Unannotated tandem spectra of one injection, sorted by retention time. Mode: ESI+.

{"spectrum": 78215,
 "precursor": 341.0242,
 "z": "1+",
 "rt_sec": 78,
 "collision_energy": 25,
 "x": [283.0662, 284.0686],
 "rel": [100, 5]}

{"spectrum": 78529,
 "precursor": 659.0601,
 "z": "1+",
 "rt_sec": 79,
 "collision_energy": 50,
 "x": [283.0663],
 "rel": [100]}

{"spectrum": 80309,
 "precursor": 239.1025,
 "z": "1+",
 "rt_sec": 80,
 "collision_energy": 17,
 "x": [100.0733, 112.0976, 113.1049, 128.0908, 129.0997, 131.1156, 132.1184, 136.0043, 143.1159, 152.0353, 164.0343, 192.0510, 195.0744, 221.0918, 237.0870, 239.1031],
 "rel": [2, 4, 2, 3, 1, 20, 1, 1, 4, 6, 2, 2, 1, 1, 1, 100]}

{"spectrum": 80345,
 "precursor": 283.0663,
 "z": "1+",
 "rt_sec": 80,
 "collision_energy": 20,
 "x": [140.9564, 152.9593, 216.9918, 217.0870, 226.0415, 239.0367, 283.0665],
 "rel": [1, 1, 1, 3, 1, 1, 100]}

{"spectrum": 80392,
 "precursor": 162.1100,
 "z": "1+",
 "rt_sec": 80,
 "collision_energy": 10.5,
 "x": [102.0904, 103.0371, 104.0386, 162.1100],
 "rel": [8, 26, 1, 100]}

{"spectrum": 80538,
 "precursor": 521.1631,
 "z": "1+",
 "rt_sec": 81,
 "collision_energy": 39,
 "x": [195.0850, 261.0819, 283.0667, 284.0702],
 "rel": [5, 8, 100, 10]}

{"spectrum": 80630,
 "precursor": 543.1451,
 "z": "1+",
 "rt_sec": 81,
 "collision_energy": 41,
 "x": [283.0663],
 "rel": [100]}

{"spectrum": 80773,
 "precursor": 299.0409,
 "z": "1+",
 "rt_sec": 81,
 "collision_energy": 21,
 "x": [104.9951, 164.9169, 186.1080, 186.9975, 239.1023, 240.0974, 243.0749, 299.0392],
 "rel": [5, 12, 8, 14, 14, 8, 6, 100]}

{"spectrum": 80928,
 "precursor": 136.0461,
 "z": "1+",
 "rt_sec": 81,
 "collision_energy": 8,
 "x": [135.0004, 135.0799, 136.0409, 136.0743],
 "rel": [57, 43, 53, 100]}

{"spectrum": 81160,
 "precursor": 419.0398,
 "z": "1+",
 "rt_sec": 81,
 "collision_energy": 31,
 "x": [144.0811, 164.9176, 182.0773, 210.0471, 217.0853, 239.1058, 262.0853, 283.0656, 284.0693, 327.2609],
 "rel": [4, 5, 8, 5, 6, 6, 4, 100, 20, 5]}

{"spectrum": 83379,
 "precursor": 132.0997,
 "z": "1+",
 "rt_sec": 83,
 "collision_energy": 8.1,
 "x": [103.0530, 114.0638, 117.0552, 132.0994],
 "rel": [11, 7, 30, 100]}

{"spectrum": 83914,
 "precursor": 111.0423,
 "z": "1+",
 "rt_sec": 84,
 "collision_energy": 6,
 "x": [110.0690, 111.0421, 111.0779],
 "rel": [4, 100, 8]}

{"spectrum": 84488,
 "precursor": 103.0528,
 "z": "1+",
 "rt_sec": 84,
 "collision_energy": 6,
 "x": [102.0459, 102.0895, 103.0531, 103.0924, 103.1306],
 "rel": [2, 8, 100, 3, 2]}

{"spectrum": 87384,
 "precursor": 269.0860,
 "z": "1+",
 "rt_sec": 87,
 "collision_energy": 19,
 "x": [109.0125, 117.0006, 130.9758, 140.0308, 159.0765, 182.0747, 210.0411, 227.0750, 234.9895, 269.0851],
 "rel": [18, 17, 6, 23, 26, 10, 10, 50, 24, 100]}

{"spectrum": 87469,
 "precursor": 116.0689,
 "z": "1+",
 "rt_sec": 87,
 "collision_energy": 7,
 "x": [115.0536, 116.0689, 116.1035, 116.2297],
 "rel": [11, 100, 5, 1]}

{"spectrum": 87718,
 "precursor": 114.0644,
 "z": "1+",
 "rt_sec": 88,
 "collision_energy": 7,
 "x": [113.0194, 113.1081, 114.0646, 114.0881, 114.1105],
 "rel": [3, 3, 100, 17, 1]}

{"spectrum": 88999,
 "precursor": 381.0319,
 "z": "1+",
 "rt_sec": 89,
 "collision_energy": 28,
 "x": [131.1167, 132.0984, 136.9192, 142.9965, 147.0732, 157.1311, 174.0155, 189.0701, 206.9732, 218.9939, 220.0191, 261.0829, 262.0840, 263.0736, 283.0662, 284.0742],
 "rel": [8, 5, 6, 7, 4, 10, 8, 4, 9, 5, 5, 100, 33, 4, 68, 7]}

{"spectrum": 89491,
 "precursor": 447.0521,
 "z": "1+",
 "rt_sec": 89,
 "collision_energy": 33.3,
 "x": [153.0500, 162.0213, 165.0379, 171.0647, 190.0051, 192.0536, 203.0933, 212.8410, 220.0222, 230.0489, 234.9955, 237.0854, 241.0968, 261.0867, 262.9308, 277.0494, 281.0954, 283.0495, 316.9741, 329.9016, 331.8918, 347.9269],
 "rel": [37, 47, 42, 46, 30, 25, 45, 52, 40, 33, 72, 41, 48, 40, 60, 100, 46, 31, 26, 93, 29, 35]}

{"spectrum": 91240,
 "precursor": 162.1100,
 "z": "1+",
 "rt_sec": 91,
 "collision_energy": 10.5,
 "x": [102.0899, 103.0368, 104.0417, 162.1105],
 "rel": [7, 24, 1, 100]}

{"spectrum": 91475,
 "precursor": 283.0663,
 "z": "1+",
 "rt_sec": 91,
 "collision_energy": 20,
 "x": [110.9726, 124.0071, 124.0347, 150.0762, 151.0381, 152.9548, 155.1161, 164.8992, 167.9137, 189.0509, 221.0532, 226.9764, 239.1002, 240.0386, 263.0598, 265.0974, 283.0661],
 "rel": [3, 1, 1, 2, 2, 4, 1, 1, 2, 1, 1, 1, 1, 1, 8, 1, 100]}

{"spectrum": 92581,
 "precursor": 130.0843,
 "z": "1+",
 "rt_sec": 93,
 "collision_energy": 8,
 "x": [101.1037, 102.0514, 103.0499, 112.9654, 117.0558, 128.0460, 130.0842],
 "rel": [2, 3, 4, 4, 9, 2, 100]}

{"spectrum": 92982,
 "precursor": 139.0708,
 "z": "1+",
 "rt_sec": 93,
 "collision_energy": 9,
 "x": [112.0739, 113.0928, 115.0515, 121.0205, 121.0355, 136.0409, 137.0396, 139.0728],
 "rel": [7, 20, 24, 32, 49, 8, 20, 100]}

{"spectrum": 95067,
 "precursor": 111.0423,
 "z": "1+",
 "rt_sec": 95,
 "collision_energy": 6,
 "x": [110.0550, 111.0418, 111.0788],
 "rel": [1, 100, 7]}

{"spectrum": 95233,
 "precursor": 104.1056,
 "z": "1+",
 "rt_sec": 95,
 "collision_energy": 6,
 "x": [103.0356, 103.0526, 103.0919, 103.9765, 104.1056, 104.1447],
 "rel": [1, 2, 1, 1, 100, 1]}

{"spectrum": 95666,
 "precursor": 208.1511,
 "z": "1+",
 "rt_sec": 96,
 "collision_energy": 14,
 "x": [100.9636, 103.9817, 109.0999, 114.0919, 116.1023, 120.0784, 121.0027, 121.0220, 124.0396, 132.9680, 136.0733, 146.1145, 148.9418, 149.0521, 150.0575, 150.1096, 208.1516],
 "rel": [8, 10, 6, 6, 8, 8, 13, 7, 5, 9, 6, 94, 15, 5, 8, 30, 100]}

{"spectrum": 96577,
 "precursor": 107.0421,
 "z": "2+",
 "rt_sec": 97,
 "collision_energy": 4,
 "x": [109.0975, 110.0715],
 "rel": [40, 100]}

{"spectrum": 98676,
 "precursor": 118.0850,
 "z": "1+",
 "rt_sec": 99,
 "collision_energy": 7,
 "x": [103.0514, 118.0848],
 "rel": [1, 100]}

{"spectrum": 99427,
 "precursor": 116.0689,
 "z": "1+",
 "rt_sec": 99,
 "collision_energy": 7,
 "x": [115.0518, 116.0687, 116.1053],
 "rel": [26, 100, 11]}

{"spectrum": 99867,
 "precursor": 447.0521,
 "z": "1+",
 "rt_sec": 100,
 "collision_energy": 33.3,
 "x": [102.0865, 107.0378, 118.0841, 140.0632, 142.0112, 164.9171, 174.0337, 174.9988, 178.9979, 221.0221, 231.9863, 232.9838, 246.0593, 260.9573, 263.0600, 277.0459, 292.1260, 301.0264, 327.0511, 352.8880, 387.0476],
 "rel": [39, 44, 100, 48, 60, 44, 51, 91, 75, 50, 8, 30, 36, 16, 8, 29, 33, 39, 14, 11, 29]}

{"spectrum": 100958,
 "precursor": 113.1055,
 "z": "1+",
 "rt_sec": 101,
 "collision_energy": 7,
 "x": [107.0395, 113.1053],
 "rel": [13, 100]}

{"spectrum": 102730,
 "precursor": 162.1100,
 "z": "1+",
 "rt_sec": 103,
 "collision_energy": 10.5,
 "x": [102.0901, 103.0365, 104.0385, 162.1099],
 "rel": [14, 28, 3, 100]}

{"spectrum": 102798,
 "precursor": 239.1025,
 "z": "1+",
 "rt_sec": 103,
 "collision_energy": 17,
 "x": [100.0981, 112.0968, 113.1050, 128.0933, 131.1158, 143.1172, 150.0529, 152.0354, 164.0346, 181.0691, 192.0520, 195.0743, 221.0931, 239.1020],
 "rel": [2, 4, 2, 5, 23, 1, 1, 9, 1, 3, 3, 1, 3, 100]}

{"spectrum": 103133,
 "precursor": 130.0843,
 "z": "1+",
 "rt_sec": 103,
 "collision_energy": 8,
 "x": [103.0519, 111.9741, 111.9851, 112.0699, 112.9657, 113.9618, 117.0534, 130.0843],
 "rel": [8, 1, 1, 2, 4, 2, 2, 100]}

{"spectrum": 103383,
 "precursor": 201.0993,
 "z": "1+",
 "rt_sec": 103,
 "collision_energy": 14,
 "x": [113.9625, 116.0682, 132.0781, 142.0612, 158.0828, 159.0893, 160.0929, 161.0378, 184.0737],
 "rel": [5, 6, 42, 21, 5, 100, 12, 6, 5]}

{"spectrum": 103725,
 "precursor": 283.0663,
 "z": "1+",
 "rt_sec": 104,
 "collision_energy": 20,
 "x": [119.9785, 123.1017, 127.0369, 128.0419, 130.0601, 138.9648, 140.9590, 141.0507, 152.9551, 156.0761, 157.1352, 159.0982, 164.9174, 180.9676, 191.0438, 207.0184, 225.1314, 225.9682, 239.0402, 263.0609, 264.0589, 283.0663],
 "rel": [1, 2, 2, 1, 2, 2, 1, 2, 3, 1, 2, 2, 5, 3, 3, 2, 2, 1, 2, 11, 3, 100]}

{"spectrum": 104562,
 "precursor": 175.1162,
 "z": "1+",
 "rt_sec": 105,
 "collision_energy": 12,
 "x": [101.0159, 106.0336, 112.9645, 113.0683, 113.9622, 114.9807, 116.0120, 116.0685, 116.9743, 116.9930, 118.0843, 118.9903, 119.0273, 120.0256, 130.0624, 130.0952, 134.0581, 134.9680, 135.0762, 146.0583, 158.0611, 175.1177],
 "rel": [47, 18, 20, 15, 13, 20, 25, 95, 18, 78, 15, 26, 87, 25, 17, 37, 14, 12, 18, 22, 100, 76]}

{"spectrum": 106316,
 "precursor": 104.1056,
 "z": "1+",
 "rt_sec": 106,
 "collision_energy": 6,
 "x": [104.1059],
 "rel": [100]}

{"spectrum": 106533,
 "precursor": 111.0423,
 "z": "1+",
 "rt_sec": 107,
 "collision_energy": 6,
 "x": [110.0583, 111.0420, 111.0782],
 "rel": [1, 100, 7]}

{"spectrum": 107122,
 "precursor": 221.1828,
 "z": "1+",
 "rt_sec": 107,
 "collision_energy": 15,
 "x": [104.1054, 105.1087],
 "rel": [100, 6]}

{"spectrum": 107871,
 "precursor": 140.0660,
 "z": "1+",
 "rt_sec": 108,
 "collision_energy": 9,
 "x": [110.0440, 112.0757, 115.0505, 140.0663],
 "rel": [6, 5, 9, 100]}

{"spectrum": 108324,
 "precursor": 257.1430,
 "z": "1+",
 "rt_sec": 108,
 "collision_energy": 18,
 "x": [104.1051, 138.9612, 140.0656, 140.9581, 198.9967],
 "rel": [11, 5, 100, 6, 5]}

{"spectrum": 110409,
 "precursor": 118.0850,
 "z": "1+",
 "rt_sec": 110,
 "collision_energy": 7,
 "x": [117.0722, 118.0851, 118.1260, 118.1447],
 "rel": [1, 100, 2, 2]}

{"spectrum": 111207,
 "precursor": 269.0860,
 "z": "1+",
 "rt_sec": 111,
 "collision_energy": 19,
 "x": [109.9784, 112.9545, 114.9701, 116.9969, 121.9835, 122.9690, 124.0377, 136.9199, 150.9181, 152.9772, 154.1159, 164.9167, 175.9133, 178.9192, 181.0075, 197.0054, 209.9226, 209.9396, 212.0295, 213.0392, 238.0210, 269.0860],
 "rel": [78, 56, 53, 23, 83, 43, 27, 90, 29, 46, 68, 100, 23, 29, 26, 31, 26, 39, 34, 39, 28, 47]}

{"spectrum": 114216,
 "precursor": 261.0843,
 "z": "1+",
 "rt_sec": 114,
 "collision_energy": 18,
 "x": [100.0737, 103.9963, 104.1021, 111.0926, 118.0838, 128.0920, 130.9700, 134.9713, 146.0912, 155.0814, 156.0075, 157.1280, 158.1149, 158.1358, 160.9165, 174.0155, 188.0650, 204.9538, 225.0911, 243.0584, 259.0659, 261.0829],
 "rel": [9, 6, 2, 1, 9, 3, 2, 4, 7, 3, 2, 11, 3, 1, 3, 6, 2, 2, 2, 1, 7, 100]}

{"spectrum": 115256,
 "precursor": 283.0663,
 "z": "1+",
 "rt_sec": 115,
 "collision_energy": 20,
 "x": [102.0898, 104.1036, 119.0480, 121.9915, 123.0767, 127.9791, 130.8835, 138.9622, 144.0988, 150.0742, 155.0301, 179.0167, 182.0445, 186.0035, 186.0700, 189.0416, 217.0944, 223.0824, 225.0320, 226.9440, 263.0656, 283.0652],
 "rel": [3, 5, 9, 5, 5, 2, 3, 3, 2, 2, 3, 3, 3, 3, 3, 7, 4, 3, 4, 4, 7, 100]}

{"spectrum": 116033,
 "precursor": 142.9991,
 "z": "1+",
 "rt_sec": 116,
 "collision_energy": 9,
 "x": [100.9547, 103.0499, 103.9552, 104.0673, 109.0598, 112.0349, 113.0566, 114.9865, 115.0515, 124.9672, 125.0529, 126.0899, 127.0195, 142.9966],
 "rel": [23, 26, 38, 26, 21, 32, 20, 6, 100, 15, 15, 71, 91, 33]}

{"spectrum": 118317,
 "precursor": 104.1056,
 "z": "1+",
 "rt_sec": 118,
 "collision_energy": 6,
 "x": [104.0703, 104.1056],
 "rel": [2, 100]}

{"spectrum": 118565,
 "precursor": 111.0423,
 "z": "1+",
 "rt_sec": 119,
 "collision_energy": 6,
 "x": [110.0691, 111.0420, 111.0784],
 "rel": [2, 100, 10]}

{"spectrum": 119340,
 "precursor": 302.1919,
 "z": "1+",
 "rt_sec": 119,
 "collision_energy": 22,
 "x": [102.0898, 103.0926, 118.0843, 123.1146, 128.1051, 261.0828, 302.1917],
 "rel": [100, 9, 8, 21, 5, 5, 14]}

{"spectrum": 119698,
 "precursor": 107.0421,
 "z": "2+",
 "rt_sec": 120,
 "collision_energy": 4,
 "x": [115.0055],
 "rel": [100]}

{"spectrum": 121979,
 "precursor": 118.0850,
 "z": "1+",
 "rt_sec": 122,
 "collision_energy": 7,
 "x": [118.0645, 118.0851, 118.1448],
 "rel": [1, 100, 1]}

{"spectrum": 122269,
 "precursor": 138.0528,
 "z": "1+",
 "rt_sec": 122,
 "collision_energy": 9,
 "x": [120.0436, 138.0525],
 "rel": [1, 100]}

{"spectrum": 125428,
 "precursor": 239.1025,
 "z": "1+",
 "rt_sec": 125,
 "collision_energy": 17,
 "x": [108.0076, 112.0975, 128.0902, 131.1165, 132.1194, 141.1368, 143.1139, 152.0348, 164.0327, 180.9700, 181.0679, 192.0553, 221.0933, 239.1022],
 "rel": [1, 7, 2, 34, 2, 2, 7, 9, 2, 2, 3, 4, 2, 100]}

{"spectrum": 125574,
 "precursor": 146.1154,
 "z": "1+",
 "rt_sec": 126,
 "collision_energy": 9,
 "x": [100.0175, 100.0733, 103.0514, 103.9529, 117.0564, 118.0623, 127.0221, 127.0519, 130.0839, 146.1149],
 "rel": [2, 2, 3, 2, 5, 12, 2, 1, 4, 100]}

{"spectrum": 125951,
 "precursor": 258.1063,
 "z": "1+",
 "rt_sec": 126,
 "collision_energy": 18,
 "x": [104.1056, 105.1077, 124.9981, 140.9582, 142.9981, 166.0602, 181.9830, 184.0706, 198.9985, 200.0016],
 "rel": [100, 13, 30, 5, 6, 7, 5, 13, 7, 4]}

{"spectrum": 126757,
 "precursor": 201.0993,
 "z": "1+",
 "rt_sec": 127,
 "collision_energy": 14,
 "x": [117.0537, 126.0872, 132.0780, 132.0987, 133.0813, 139.0593, 142.0653, 142.9997, 143.9943, 158.0803, 159.0885, 160.0912, 172.0928, 201.0965],
 "rel": [4, 4, 29, 4, 9, 4, 6, 9, 5, 4, 100, 5, 4, 10]}

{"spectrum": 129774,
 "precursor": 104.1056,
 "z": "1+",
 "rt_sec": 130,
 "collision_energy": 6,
 "x": [104.0700, 104.1052],
 "rel": [3, 100]}

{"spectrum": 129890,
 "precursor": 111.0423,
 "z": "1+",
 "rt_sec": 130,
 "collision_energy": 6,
 "x": [110.0586, 110.0717, 110.0837, 111.0423, 111.0783],
 "rel": [1, 1, 1, 100, 12]}

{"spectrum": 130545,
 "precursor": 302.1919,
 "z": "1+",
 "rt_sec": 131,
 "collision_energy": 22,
 "x": [102.0900, 103.0931, 123.1146, 302.1922],
 "rel": [100, 5, 26, 7]}

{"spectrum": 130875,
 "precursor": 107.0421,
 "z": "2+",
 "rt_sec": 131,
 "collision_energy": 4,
 "x": [109.0464, 109.0657, 110.0679],
 "rel": [68, 35, 100]}

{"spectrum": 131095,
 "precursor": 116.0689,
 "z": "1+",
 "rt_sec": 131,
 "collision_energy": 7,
 "x": [100.0315, 107.0413, 116.0688],
 "rel": [2, 1, 100]}

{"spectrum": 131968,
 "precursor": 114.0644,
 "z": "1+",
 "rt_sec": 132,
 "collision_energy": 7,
 "x": [113.0194, 113.0577, 113.1056, 114.0642, 114.1031],
 "rel": [4, 6, 39, 100, 10]}

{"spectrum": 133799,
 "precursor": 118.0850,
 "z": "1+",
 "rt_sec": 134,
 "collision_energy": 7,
 "x": [118.0620, 118.0847],
 "rel": [2, 100]}

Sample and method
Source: Homo sapiens
MS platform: Agilent 6550 QTOF
Material: follicular fluid
Method: RPLC positive mode
This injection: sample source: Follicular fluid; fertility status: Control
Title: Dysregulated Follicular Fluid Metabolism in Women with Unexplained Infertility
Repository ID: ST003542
